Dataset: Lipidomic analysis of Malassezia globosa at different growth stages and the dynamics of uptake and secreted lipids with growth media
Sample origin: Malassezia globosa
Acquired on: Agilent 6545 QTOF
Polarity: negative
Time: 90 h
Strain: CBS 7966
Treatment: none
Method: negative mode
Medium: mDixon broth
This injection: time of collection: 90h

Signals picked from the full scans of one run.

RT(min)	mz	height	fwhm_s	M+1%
15.45	249.021	2.0e3	3	-
15.64	129.021	2.4e3	16	-
15.85	657.395	2.2e3	8	-
15.90	293.180	2.2e3	4	-
15.93	130.996	1.0e4	280	-
16.19	639.538	3.8e3	4	-
16.28	113.003	2.0e3	6	-
16.31	104.997	2.1e3	6	-
16.49	485.317	3.4e3	11	-
16.49	187.003	3.5e3	8	-
16.50	451.294	2.1e3	7	41
16.51	529.465	5.1e3	6	44
16.51	516.325	3.4e3	79	-
16.53	339.201	3.2e3	11	24
16.54	186.007	2.1e3	8	-
16.57	202.997	3.1e3	1	-
16.57	202.002	2.1e3	1	-
16.64	514.326	5.5e3	178	-
16.65	727.501	3.0e3	6	43
16.74	239.060	2.5e3	8	-
16.97	133.009	2.6e3	15	-
16.97	132.013	2.2e3	5	-
17.10	129.021	2.4e3	4	-
17.17	713.623	2.6e3	6	-
17.36	531.318	3.4e3	112	-
17.56	515.323	7.6e3	227	-
17.56	147.009	2.4e3	13	-
17.56	219.049	2.1e3	11	-
17.57	218.032	2.4e3	1	-
17.57	530.321	2.2e3	118	-
17.58	115.921	4.2e3	43	-
17.59	130.000	5.5e3	176	-
17.62	165.041	2.0e3	5	-
17.74	186.007	2.0e3	6	-
18.04	143.901	2.6e3	5	-
18.13	755.533	5.0e3	5	51
18.15	754.537	3.1e3	6	-
18.15	685.547	4.0e3	5	-
18.26	1011.875	2.8e3	6	-
18.28	1012.877	2.2e3	6	31
18.35	104.997	2.2e3	15	-
18.43	113.003	2.0e3	2	-
18.45	133.009	2.7e3	11	-
18.46	313.079	2.4e3	4	23
18.46	223.029	2.1e3	6	-
18.48	239.060	2.8e3	6	-
18.49	165.041	2.3e3	6	-
18.53	460.315	2.2e3	57	-
18.59	968.005	3.2e3	117	-
18.60	489.314	4.4e3	141	-
18.65	132.013	2.1e3	7	-
18.76	857.727	2.3e3	7	-
18.80	187.003	2.2e3	7	-
18.80	248.972	2.0e3	6	-
18.92	1011.874	3.8e3	7	67
19.05	191.016	2.2e3	4	-
19.22	460.315	2.0e3	33	-
19.24	239.060	3.2e3	7	-
19.24	313.079	2.0e3	7	-
19.25	461.311	3.4e3	44	-
19.26	165.041	2.3e3	5	-
19.26	132.923	2.8e3	18	-
19.26	204.018	2.5e3	19	-
19.28	1033.907	3.8e3	5	64
19.29	147.009	2.1e3	2	-
19.33	104.997	2.2e3	3	-
19.37	103.002	3.1e3	6	-
19.37	174.007	2.0e3	19	-
19.41	187.004	2.2e3	3	22
19.45	203.016	2.3e3	9	-
19.49	713.578	3.4e3	6	50
19.49	782.567	2.0e3	7	-
19.50	783.565	4.1e3	6	-
19.70	187.003	2.4e3	6	-
19.72	1420.292	2.3e3	6	92
19.72	233.009	2.0e3	7	-
19.84	763.685	4.2e3	6	73
19.92	239.060	2.8e3	5	-
19.93	165.041	2.2e3	7	-
19.93	313.079	2.2e3	5	-
19.94	325.185	4.7e3	127	-
20.01	143.901	2.6e3	12	-
20.03	339.201	3.5e3	57	-
20.37	531.318	2.3e3	22	-
20.38	205.014	2.4e3	4	-
20.47	1381.317	2.5e3	5	72
20.50	1033.796	2.0e3	5	80
20.50	460.315	2.1e3	27	-
20.57	239.060	3.2e3	4	-
20.57	204.997	2.7e3	6	-
20.57	223.029	2.2e3	3	-
20.58	165.041	2.9e3	4	-
20.58	187.004	2.2e3	6	-
20.58	313.079	2.3e3	3	-
20.59	473.314	3.3e3	8	-
20.60	186.007	2.2e3	8	-
20.60	219.049	2.2e3	10	-
20.76	515.323	4.2e3	40	-
20.93	143.901	2.3e3	11	-
21.02	785.709	3.3e3	4	24
